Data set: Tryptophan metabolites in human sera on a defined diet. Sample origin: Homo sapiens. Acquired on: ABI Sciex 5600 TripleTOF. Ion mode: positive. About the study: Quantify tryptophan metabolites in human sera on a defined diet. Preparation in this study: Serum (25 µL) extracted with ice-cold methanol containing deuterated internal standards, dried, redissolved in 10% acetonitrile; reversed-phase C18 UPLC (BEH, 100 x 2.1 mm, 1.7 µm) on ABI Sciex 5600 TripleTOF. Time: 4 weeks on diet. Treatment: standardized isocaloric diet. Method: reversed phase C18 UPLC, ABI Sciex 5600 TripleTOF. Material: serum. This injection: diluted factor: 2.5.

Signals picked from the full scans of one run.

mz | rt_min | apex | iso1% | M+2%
463.083 | 0.88 | 5.4e2 | - | -
335.164 | 0.88 | 5.3e2 | - | -
462.918 | 0.88 | 5.0e2 | - | -
287.103 | 0.88 | 4.6e2 | - | -
179.108 | 0.88 | 4.3e2 | - | -
394.920 | 0.88 | 4.0e2 | - | -
491.090 | 0.88 | 3.6e2 | - | -
214.079 | 0.88 | 3.2e2 | - | -
395.086 | 0.88 | 3.2e2 | - | -
122.936 | 0.88 | 3.1e2 | - | -
492.946 | 0.88 | 3.0e2 | - | -
259.094 | 0.88 | 3.0e2 | - | -
393.130 | 0.88 | 2.7e2 | - | -
158.483 | 0.88 | 2.6e2 | - | -
268.058 | 0.88 | 2.2e2 | - | -
350.076 | 0.88 | 1.9e2 | - | -
207.073 | 0.88 | 1.9e2 | - | -
371.076 | 0.88 | 1.5e2 | - | -
90.704 | 0.88 | 1.2e2 | - | -
393.345 | 0.88 | 1.1e2 | - | -
180.091 | 0.92 | 9.2e1 | - | -
298.091 | 0.96 | 3.2e2 | - | -
138.067 | 1.00 | 6.3e2 | - | -
261.077 | 1.00 | 3.8e2 | - | -
241.059 | 1.04 | 3.2e2 | - | -
166.101 | 1.04 | 1.3e2 | - | -
234.009 | 1.08 | 5.2e2 | - | -
148.111 | 1.08 | 5.2e2 | - | -
231.121 | 1.08 | 4.2e2 | - | -
157.112 | 1.08 | 2.9e2 | - | -
213.146 | 1.08 | 2.6e2 | - | -
129.066 | 1.08 | 2.0e2 | - | -
215.996 | 1.08 | 2.0e2 | - | -
99.051 | 1.08 | 1.9e2 | - | -
227.165 | 1.08 | 1.5e2 | - | -
215.076 | 1.11 | 4.9e2 | - | -
159.092 | 1.11 | 4.2e2 | - | -
266.085 | 1.11 | 3.4e2 | - | -
69.038 | 1.11 | 2.6e2 | - | -
130.978 | 1.11 | 2.5e2 | - | -
216.146 | 1.11 | 1.9e2 | - | -
111.054 | 1.11 | 1.9e2 | - | -
264.163 | 1.11 | 1.9e2 | - | -
112.965 | 1.11 | 1.8e2 | - | -
84.087 | 1.15 | 5.0e2 | - | -
102.063 | 1.15 | 2.5e2 | - | -
56.053 | 1.15 | 2.4e2 | - | -
170.134 | 1.15 | 9.5e1 | - | -
62.993 | 1.19 | 5.3e2 | - | -
325.199 | 1.19 | 5.3e2 | - | -
355.112 | 1.19 | 1.2e2 | - | -
146.096 | 1.19 | 1.0e2 | - | -
279.153 | 1.23 | 6.0e2 | - | -
148.058 | 1.23 | 5.8e2 | - | -
274.127 | 1.23 | 5.8e2 | - | -
268.133 | 1.23 | 5.4e2 | - | -
200.149 | 1.23 | 4.7e2 | - | -
284.131 | 1.23 | 4.6e2 | - | -
199.104 | 1.23 | 4.1e2 | - | -
153.072 | 1.23 | 3.8e2 | - | -
306.118 | 1.23 | 3.7e2 | - | -
152.022 | 1.23 | 3.3e2 | - | -
172.150 | 1.23 | 1.7e2 | - | -
245.177 | 1.23 | 1.4e2 | - | -
101.070 | 1.23 | 9.2e1 | - | -
113.043 | 1.27 | 3.2e2 | - | -
147.061 | 1.27 | 2.4e2 | - | -
156.082 | 1.27 | 2.3e2 | - | -
144.079 | 1.27 | 1.9e2 | - | -
69.074 | 1.27 | 1.9e2 | - | -
200.095 | 1.27 | 1.2e2 | - | -
465.505 | 1.31 | 2.1e2 | - | -
185.111 | 1.31 | 2.0e2 | - | -
114.065 | 1.31 | 1.9e2 | - | -
313.181 | 1.31 | 1.9e2 | - | -
128.082 | 1.31 | 1.7e2 | - | -
96.052 | 1.31 | 1.5e2 | - | -
372.147 | 1.31 | 1.5e2 | - | -
270.312 | 1.31 | 1.4e2 | - | -
383.343 | 1.31 | 1.3e2 | - | -
100.048 | 1.31 | 9.6e1 | - | -
115.097 | 1.31 | 9.3e1 | - | -
195.134 | 1.42 | 7.1e1 | - | -
279.189 | 1.42 | 6.5e1 | - | -
176.085 | 1.46 | 9.9e1 | - | -
197.147 | 1.46 | 8.6e1 | - | -
201.108 | 1.46 | 6.4e1 | - | -
354.367 | 1.46 | 6.4e1 | - | -
221.210 | 1.46 | 4.8e1 | - | -
177.072 | 1.46 | 4.7e1 | - | -
213.152 | 1.46 | 4.5e1 | - | -
227.123 | 1.46 | 3.8e1 | - | -
239.265 | 1.50 | 6.3e1 | - | -
158.171 | 1.50 | 3.0e1 | - | -
369.393 | 1.54 | 2.6e2 | - | -
341.135 | 1.54 | 2.2e2 | - | -
110.070 | 1.54 | 2.1e2 | - | -
371.143 | 1.54 | 2.1e2 | - | -
158.133 | 1.54 | 1.8e2 | - | -
113.078 | 1.54 | 1.5e2 | - | -
